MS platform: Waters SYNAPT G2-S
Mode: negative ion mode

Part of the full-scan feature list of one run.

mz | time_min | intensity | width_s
1064.556 | 3.80 | 6.8e2 | 75
381.235 | 3.80 | 6.7e2 | 78
515.302 | 3.80 | 6.3e2 | 67
381.182 | 3.80 | 5.0e2 | 90
351.244 | 3.80 | 4.8e2 | 20
468.197 | 3.80 | 4.7e2 | 32
395.248 | 3.80 | 3.9e2 | 43
249.117 | 3.80 | 3.8e2 | 37
382.167 | 3.93 | 5.2e2 | 110
939.564 | 3.98 | 1.1e3 | 122
505.308 | 4.03 | 1.4e3 | 12
962.567 | 4.03 | 4.8e2 | 107
913.506 | 4.08 | 1.0e4 | 12
381.162 | 4.08 | 7.4e2 | 367
788.914 | 4.08 | 5.0e2 | 125
463.288 | 4.08 | 4.1e2 | 58
377.262 | 4.13 | 4.6e2 | 113
357.153 | 4.18 | 3.8e2 | 186
381.184 | 4.18 | 3.7e2 | 75
716.423 | 4.33 | 4.1e2 | 151
962.570 | 4.51 | 4.1e2 | 29
724.454 | 4.51 | 4.0e2 | 174
283.263 | 4.66 | 1.2e4 | 12
556.142 | 4.66 | 4.0e3 | 18
157.880 | 4.66 | 3.6e3 | 23
248.962 | 4.66 | 3.6e3 | 12
281.247 | 4.66 | 3.4e3 | 12
255.234 | 4.66 | 3.1e3 | 15
154.982 | 4.66 | 1.5e3 | 12
236.108 | 4.66 | 1.4e3 | 15
379.257 | 4.66 | 1.3e3 | 15
658.354 | 4.66 | 1.2e3 | 12
271.227 | 4.66 | 1.2e3 | 23
204.975 | 4.66 | 1.2e3 | 12
269.211 | 4.66 | 1.1e3 | 12
297.240 | 4.66 | 1.0e3 | 23
211.102 | 4.66 | 9.3e2 | 12
159.878 | 4.66 | 9.1e2 | 18
279.231 | 4.66 | 8.2e2 | 15
253.218 | 4.66 | 7.6e2 | 15
224.807 | 4.66 | 6.7e2 | 23
197.969 | 4.66 | 6.7e2 | 12
221.159 | 4.66 | 6.5e2 | 18
397.319 | 4.66 | 6.5e2 | 18
57.987 | 4.66 | 6.1e2 | 44
295.226 | 4.66 | 5.8e2 | 26
344.127 | 4.66 | 5.8e2 | 15
369.291 | 4.66 | 5.2e2 | 15
612.355 | 4.66 | 5.2e2 | 32
409.297 | 4.66 | 5.0e2 | 12
569.303 | 4.66 | 4.9e2 | 20
291.158 | 4.66 | 4.7e2 | 21
131.022 | 4.66 | 4.7e2 | 76
152.987 | 4.66 | 4.7e2 | 20
241.147 | 4.66 | 4.6e2 | 67
277.144 | 4.66 | 4.6e2 | 101
270.207 | 4.66 | 4.6e2 | 58
315.177 | 4.66 | 4.6e2 | 38
103.988 | 4.66 | 4.6e2 | 26
570.309 | 4.66 | 4.6e2 | 18
269.249 | 4.66 | 4.4e2 | 15
316.943 | 4.66 | 4.3e2 | 101
253.146 | 4.66 | 4.2e2 | 18
616.313 | 4.66 | 4.0e2 | 29
329.188 | 4.66 | 3.9e2 | 29
167.115 | 4.66 | 3.9e2 | 18
274.982 | 4.66 | 3.8e2 | 23
611.274 | 4.77 | 5.8e2 | 58
313.161 | 4.77 | 4.2e2 | 23
969.530 | 4.95 | 4.5e3 | 12
723.452 | 4.95 | 1.0e3 | 200
791.430 | 5.05 | 5.0e2 | 41
1063.556 | 5.20 | 8.8e2 | 113
736.428 | 5.25 | 1.0e3 | 104
967.583 | 5.25 | 4.1e2 | 270
962.568 | 5.30 | 5.6e2 | 216
774.475 | 5.43 | 4.0e2 | 17
741.442 | 5.53 | 4.2e2 | 197
186.044 | 5.53 | 4.2e2 | 191
1117.605 | 5.68 | 1.2e3 | 17
313.164 | 5.68 | 5.1e2 | 32
327.185 | 5.78 | 7.0e2 | 29
187.947 | 5.91 | 4.4e2 | 130
425.348 | 6.06 | 3.8e2 | 148
800.486 | 6.16 | 4.2e2 | 17
385.182 | 6.21 | 4.1e2 | 142
747.512 | 6.26 | 2.4e3 | 11
850.493 | 6.34 | 1.3e3 | 11
751.479 | 6.39 | 2.4e3 | 9
876.507 | 6.49 | 6.0e2 | 12
245.986 | 6.49 | 4.0e2 | 448
776.487 | 6.59 | 4.9e3 | 15
1189.647 | 6.59 | 1.6e3 | 20
716.474 | 6.59 | 1.2e3 | 15
736.428 | 6.59 | 9.6e2 | 171
183.019 | 6.59 | 5.4e2 | 73
915.521 | 6.65 | 4.4e2 | 12
826.499 | 6.75 | 5.9e3 | 14
762.455 | 6.75 | 1.4e3 | 14
788.465 | 6.93 | 1.3e3 | 12
852.511 | 6.98 | 2.7e3 | 15
792.497 | 6.98 | 4.5e2 | 12
802.500 | 7.03 | 5.2e3 | 12
742.487 | 7.03 | 8.6e2 | 12
737.430 | 7.08 | 4.9e2 | 181
186.046 | 7.13 | 3.8e2 | 29
740.440 | 7.18 | 8.4e2 | 544
828.513 | 7.23 | 1.7e3 | 14
738.454 | 7.23 | 1.1e3 | 14
715.422 | 7.23 | 7.7e2 | 373
764.469 | 7.41 | 1.5e3 | 15
1063.555 | 7.46 | 8.3e2 | 177
788.914 | 7.51 | 3.7e2 | 113
746.460 | 7.56 | 2.3e3 | 12
828.513 | 7.56 | 8.7e2 | 15
790.500 | 7.56 | 7.5e2 | 15
253.219 | 7.56 | 4.0e2 | 197
639.407 | 7.56 | 3.8e2 | 98
805.348 | 7.66 | 6.6e2 | 274
152.044 | 8.09 | 4.1e2 | 136
722.462 | 8.14 | 7.4e3 | 14
839.419 | 8.14 | 4.4e2 | 194
854.527 | 8.19 | 5.3e2 | 14
775.538 | 8.27 | 1.7e3 | 14
1173.653 | 8.32 | 3.4e4 | 14
1172.643 | 8.32 | 1.5e3 | 9
748.473 | 8.32 | 1.4e3 | 17
778.502 | 8.37 | 1.1e4 | 12
718.489 | 8.37 | 2.2e3 | 12
1171.638 | 8.52 | 1.4e3 | 21
724.453 | 8.52 | 3.9e2 | 78
804.514 | 8.63 | 2.2e4 | 14
744.501 | 8.63 | 3.9e3 | 17
872.494 | 8.63 | 4.8e2 | 14
791.430 | 8.68 | 6.4e2 | 219
582.476 | 8.75 | 7.1e2 | 11
837.415 | 8.81 | 2.1e3 | 271
790.479 | 8.86 | 1.7e3 | 12
839.419 | 8.86 | 4.8e2 | 61
830.528 | 8.91 | 3.3e3 | 18
854.525 | 8.91 | 2.9e3 | 12
770.513 | 8.91 | 6.1e2 | 15
794.509 | 8.91 | 4.1e2 | 15
880.538 | 9.01 | 4.5e2 | 12
116.932 | 9.06 | 5.2e2 | 506
245.088 | 9.06 | 4.2e2 | 76
830.528 | 9.29 | 1.6e3 | 20
716.472 | 9.29 | 1.0e3 | 20
132.878 | 9.39 | 1.2e3 | 18
341.198 | 9.39 | 7.6e2 | 43
134.875 | 9.44 | 1.3e3 | 26
742.485 | 9.44 | 8.4e2 | 18
224.807 | 9.44 | 7.2e2 | 24
581.494 | 9.44 | 7.1e2 | 69
226.804 | 9.44 | 5.6e2 | 24
136.873 | 9.44 | 5.5e2 | 18
515.305 | 9.44 | 4.8e2 | 32
315.176 | 9.44 | 3.9e2 | 87
766.483 | 9.49 | 4.7e3 | 15
356.153 | 9.49 | 1.4e3 | 658
216.050 | 9.49 | 5.7e2 | 99
385.182 | 9.49 | 3.9e2 | 142
473.261 | 9.54 | 4.0e2 | 251
1064.558 | 9.64 | 5.7e2 | 23
792.500 | 9.64 | 4.9e2 | 14
750.494 | 9.92 | 1.3e3 | 12
742.489 | 9.92 | 7.1e2 | 18
737.434 | 9.92 | 4.8e2 | 46
774.492 | 9.97 | 7.2e2 | 15
966.580 | 10.20 | 6.1e2 | 698
554.232 | 10.20 | 3.8e2 | 41
962.567 | 10.30 | 4.7e2 | 261
385.183 | 10.40 | 3.8e2 | 159
236.107 | 10.50 | 4.9e2 | 20
700.481 | 10.56 | 5.5e2 | 12
737.429 | 10.61 | 4.7e2 | 222
792.497 | 10.61 | 4.7e2 | 14
768.500 | 10.68 | 8.3e2 | 14
750.490 | 10.73 | 3.0e3 | 14
736.428 | 10.79 | 9.6e2 | 254
640.584 | 10.89 | 6.8e2 | 72
611.275 | 10.89 | 6.2e2 | 364
257.043 | 10.89 | 3.8e2 | 300
806.531 | 11.04 | 2.1e3 | 17
839.418 | 11.17 | 5.1e2 | 222
353.134 | 11.17 | 4.6e2 | 209
381.222 | 11.22 | 4.1e2 | 165
341.198 | 11.27 | 8.5e2 | 26
612.277 | 11.27 | 4.0e2 | 44
737.432 | 11.32 | 4.6e2 | 29
381.235 | 11.37 | 4.0e2 | 189
832.543 | 11.42 | 1.5e3 | 29
794.510 | 11.57 | 9.3e2 | 17
610.504 | 11.57 | 7.0e2 | 17
275.089 | 11.65 | 3.9e2 | 293
572.398 | 11.75 | 6.6e2 | 49
744.501 | 12.18 | 1.1e3 | 17
100.938 | 12.33 | 4.0e2 | 43
385.185 | 12.87 | 4.2e2 | 29
554.231 | 13.10 | 5.5e2 | 23
741.442 | 13.25 | 4.1e2 | 414
381.233 | 13.40 | 8.2e2 | 44
381.219 | 13.40 | 5.7e2 | 145
353.133 | 13.40 | 5.0e2 | 492
321.205 | 13.45 | 1.3e3 | 384
353.205 | 13.45 | 7.7e2 | 131
367.220 | 13.45 | 6.0e2 | 127
351.210 | 13.45 | 5.5e2 | 140
363.210 | 13.45 | 4.4e2 | 151
315.177 | 13.45 | 4.3e2 | 23
395.248 | 13.45 | 4.2e2 | 50
515.303 | 13.50 | 1.2e3 | 46
307.190 | 13.50 | 7.3e2 | 145
207.074 | 13.50 | 5.1e2 | 72
295.179 | 13.50 | 4.1e2 | 26
501.288 | 13.58 | 1.1e4 | 43
505.309 | 13.58 | 1.2e3 | 23
264.161 | 13.58 | 1.2e3 | 376
791.429 | 13.58 | 6.8e2 | 363
267.144 | 13.58 | 5.9e2 | 166
463.288 | 13.58 | 5.7e2 | 38
585.328 | 13.58 | 4.8e2 | 61
395.233 | 13.58 | 4.8e2 | 104
726.334 | 13.58 | 4.7e2 | 43
337.230 | 13.58 | 4.4e2 | 131
669.412 | 13.58 | 4.3e2 | 69
336.222 | 13.58 | 4.0e2 | 32
285.241 | 13.58 | 3.9e2 | 61
473.286 | 13.58 | 3.9e2 | 61
837.412 | 13.63 | 3.5e3 | 209
235.103 | 13.63 | 3.2e3 | 38
465.283 | 13.63 | 2.1e3 | 75
381.162 | 13.63 | 1.2e3 | 212
1063.554 | 13.63 | 1.2e3 | 289
299.256 | 13.63 | 1.1e3 | 347
491.316 | 13.63 | 9.0e2 | 29
788.911 | 13.63 | 8.0e2 | 134
477.303 | 13.63 | 6.3e2 | 32
519.344 | 13.63 | 6.0e2 | 35
659.357 | 13.63 | 6.0e2 | 52
249.117 | 13.63 | 5.2e2 | 46
382.166 | 13.63 | 5.2e2 | 58
367.275 | 13.63 | 4.7e2 | 324
805.345 | 13.63 | 4.0e2 | 90
295.173 | 13.63 | 3.9e2 | 55
355.150 | 13.68 | 3.2e3 | 684
384.180 | 13.68 | 1.9e3 | 52
221.087 | 13.68 | 1.1e3 | 367
683.375 | 13.68 | 9.4e2 | 72
253.218 | 13.68 | 7.4e2 | 38
533.356 | 13.68 | 6.8e2 | 37
279.231 | 13.68 | 6.8e2 | 64
505.328 | 13.68 | 5.9e2 | 32
263.131 | 13.68 | 4.9e2 | 148
377.263 | 13.68 | 4.7e2 | 75
631.453 | 13.68 | 4.4e2 | 52
341.101 | 13.68 | 4.0e2 | 186
721.507 | 13.68 | 4.0e2 | 64
323.182 | 13.68 | 4.0e2 | 136
641.383 | 13.68 | 3.9e2 | 75
281.247 | 13.73 | 2.1e3 | 38
255.233 | 13.73 | 2.0e3 | 46
491.333 | 13.73 | 1.5e3 | 46
383.341 | 13.73 | 7.7e2 | 46
425.346 | 13.73 | 7.2e2 | 49
369.290 | 13.73 | 7.1e2 | 64
479.350 | 13.73 | 6.4e2 | 46
180.121 | 13.73 | 5.4e2 | 379
485.323 | 13.73 | 5.1e2 | 84
395.304 | 13.73 | 5.0e2 | 309
613.356 | 13.73 | 5.0e2 | 81
381.181 | 13.73 | 4.7e2 | 66
544.281 | 13.73 | 4.5e2 | 99
726.428 | 13.73 | 4.5e2 | 72
295.152 | 13.73 | 4.4e2 | 128
371.232 | 13.73 | 4.3e2 | 148
325.159 | 13.73 | 4.2e2 | 23
443.282 | 13.73 | 3.8e2 | 84
642.336 | 13.73 | 3.8e2 | 55
623.532 | 13.73 | 3.8e2 | 67
283.263 | 13.78 | 4.2e3 | 35
709.510 | 13.78 | 1.8e3 | 70
473.260 | 13.78 | 1.2e3 | 180
658.354 | 13.78 | 1.1e3 | 61
772.426 | 13.78 | 1.1e3 | 84
940.566 | 13.78 | 8.5e2 | 367
653.455 | 13.78 | 7.0e2 | 61
612.355 | 13.78 | 5.7e2 | 38
503.294 | 13.78 | 5.5e2 | 75
397.318 | 13.78 | 5.4e2 | 61
227.132 | 13.78 | 4.9e2 | 133
421.209 | 13.78 | 4.8e2 | 189
381.361 | 13.78 | 4.6e2 | 72
821.563 | 13.78 | 4.6e2 | 84
616.312 | 13.78 | 4.3e2 | 84
503.310 | 13.78 | 4.0e2 | 67
600.340 | 13.78 | 3.8e2 | 38
777.472 | 13.78 | 3.8e2 | 32
489.300 | 13.78 | 3.8e2 | 67
723.524 | 13.83 | 1.8e3 | 70
730.385 | 13.83 | 9.0e2 | 69
627.413 | 13.83 | 7.7e2 | 46
839.415 | 13.83 | 6.9e2 | 134
684.382 | 13.83 | 6.7e2 | 32
411.368 | 13.83 | 6.4e2 | 67
598.467 | 13.83 | 6.1e2 | 58
411.333 | 13.83 | 4.4e2 | 55
267.196 | 13.83 | 4.2e2 | 142
639.441 | 13.83 | 4.2e2 | 38
603.425 | 13.83 | 4.1e2 | 61
471.310 | 13.83 | 3.9e2 | 49
726.571 | 13.88 | 1.5e3 | 26
716.544 | 13.88 | 7.1e2 | 64
684.378 | 13.88 | 6.7e2 | 72
641.333 | 13.88 | 5.3e2 | 81
517.361 | 13.88 | 4.6e2 | 81
794.549 | 13.88 | 4.2e2 | 64
285.205 | 13.88 | 4.2e2 | 131
706.498 | 13.88 | 3.9e2 | 87
439.360 | 13.93 | 6.2e2 | 55
367.347 | 13.93 | 5.7e2 | 101
467.388 | 13.93 | 4.6e2 | 72
495.416 | 13.93 | 4.2e2 | 78
1175.666 | 13.93 | 3.9e2 | 40
331.115 | 13.93 | 3.8e2 | 43
449.415 | 13.93 | 3.8e2 | 14
499.337 | 13.93 | 3.7e2 | 101
737.538 | 13.98 | 1.6e3 | 61
335.217 | 13.98 | 6.9e2 | 134
361.154 | 13.98 | 5.4e2 | 119
561.455 | 13.98 | 3.8e2 | 55
639.404 | 14.06 | 1.5e3 | 58
640.545 | 14.06 | 6.0e2 | 55
668.472 | 14.06 | 5.4e2 | 66
639.435 | 14.06 | 4.1e2 | 20
600.489 | 14.06 | 3.9e2 | 90
763.552 | 14.06 | 3.8e2 | 66
637.545 | 14.11 | 6.6e3 | 17
627.517 | 14.11 | 1.2e3 | 26
116.931 | 14.11 | 8.8e2 | 197
327.175 | 14.11 | 8.4e2 | 95
397.354 | 14.11 | 4.5e2 | 55
630.517 | 14.11 | 3.9e2 | 32
457.296 | 14.16 | 6.2e2 | 87
740.582 | 14.21 | 1.6e3 | 15
640.581 | 14.21 | 1.4e3 | 66
693.485 | 14.21 | 8.8e2 | 95
582.491 | 14.21 | 6.8e2 | 63
453.374 | 14.21 | 6.6e2 | 61
730.557 | 14.21 | 6.4e2 | 50
640.407 | 14.21 | 5.5e2 | 64
582.475 | 14.21 | 4.8e2 | 21
571.463 | 14.21 | 3.7e2 | 50
681.482 | 14.26 | 1.7e3 | 72
667.468 | 14.26 | 1.3e3 | 66
714.569 | 14.26 | 1.3e3 | 61
782.548 | 14.26 | 4.8e2 | 12
737.500 | 14.26 | 4.7e2 | 105
601.488 | 14.26 | 4.7e2 | 84
529.397 | 14.26 | 4.1e2 | 69
795.525 | 14.26 | 3.8e2 | 41
481.402 | 14.31 | 8.1e2 | 72
789.550 | 14.31 | 5.6e2 | 79
749.477 | 14.31 | 4.9e2 | 66
509.430 | 14.31 | 4.3e2 | 87
581.490 | 14.36 | 1.6e3 | 66
672.525 | 14.36 | 4.3e2 | 44
218.986 | 14.36 | 4.1e2 | 184
954.567 | 14.36 | 3.8e2 | 58
695.496 | 14.42 | 2.4e3 | 81
691.486 | 14.42 | 1.5e3 | 93
654.556 | 14.42 | 5.4e2 | 52
754.598 | 14.47 | 3.7e3 | 35
609.518 | 14.47 | 3.3e3 | 81
692.569 | 14.47 | 1.9e3 | 11
744.571 | 14.47 | 1.6e3 | 46
572.397 | 14.47 | 1.3e3 | 72
698.577 | 14.47 | 1.0e3 | 52
682.548 | 14.47 | 8.3e2 | 32
745.570 | 14.47 | 7.7e2 | 20
656.534 | 14.47 | 5.4e2 | 35
197.160 | 14.47 | 5.2e2 | 343
728.584 | 14.54 | 2.7e3 | 46
765.561 | 14.54 | 1.3e3 | 43
666.556 | 14.54 | 1.2e3 | 17
718.558 | 14.54 | 1.2e3 | 43
796.561 | 14.54 | 8.3e2 | 17
696.563 | 14.54 | 8.1e2 | 43
822.575 | 14.54 | 6.2e2 | 35
297.016 | 14.54 | 4.6e2 | 137
201.999 | 14.54 | 4.0e2 | 353
599.490 | 14.59 | 7.8e2 | 78
705.494 | 14.59 | 7.5e2 | 52
395.375 | 14.59 | 5.2e2 | 87
295.178 | 14.59 | 3.9e2 | 38
610.521 | 14.65 | 1.3e3 | 81
668.572 | 14.70 | 1.4e3 | 26
477.443 | 14.70 | 7.5e2 | 9
808.560 | 14.70 | 6.8e2 | 152
841.502 | 14.70 | 4.3e2 | 156
